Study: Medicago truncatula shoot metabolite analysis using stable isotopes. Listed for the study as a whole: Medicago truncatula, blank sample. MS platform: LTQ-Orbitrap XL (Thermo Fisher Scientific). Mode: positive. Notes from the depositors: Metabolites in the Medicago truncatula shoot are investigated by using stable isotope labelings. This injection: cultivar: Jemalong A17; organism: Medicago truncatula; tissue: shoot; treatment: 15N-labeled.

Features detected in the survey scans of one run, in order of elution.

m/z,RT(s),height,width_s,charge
1273.057,1542,1.1e5,7,-
638.252,1544,5.3e5,9,2
973.465,1544,4.0e5,13,1
481.205,1544,3.1e5,11,1
139.287,1544,2.7e5,11,-
841.423,1544,2.2e5,13,1
1259.532,1544,1.8e5,9,1
1254.083,1544,1.8e5,9,1
139.399,1544,1.6e5,9,-
523.348,1544,1.2e5,19,1
695.365,1546,2.8e5,13,1
419.226,1546,1.3e5,10,-
677.354,1546,1.1e5,11,1
485.260,1548,6.0e5,8,1
587.236,1548,5.6e5,8,2
1003.476,1548,3.5e5,8,1
857.418,1548,3.2e5,8,1
177.149,1548,3.0e5,10,-
507.242,1548,3.0e5,8,-
1157.500,1548,2.6e5,8,1
397.244,1548,2.3e5,14,1
439.577,1548,2.2e5,12,2
414.270,1548,2.1e5,10,-
989.460,1548,2.0e5,8,1
785.194,1548,1.5e5,12,1
821.155,1550,1.9e5,12,1
929.475,1552,4.7e5,10,1
1207.576,1552,3.1e5,8,1
488.271,1552,1.6e5,8,-
1133.539,1552,1.2e5,8,1
959.486,1554,6.4e5,11,1
1245.553,1554,3.2e5,11,1
651.776,1554,2.9e5,12,2
1061.518,1554,2.4e5,11,1
813.428,1554,1.7e5,11,1
603.214,1556,5.9e5,11,1
503.337,1556,2.6e5,11,1
683.401,1556,2.4e5,9,-
827.444,1556,1.7e5,11,1
989.497,1556,1.7e5,11,1
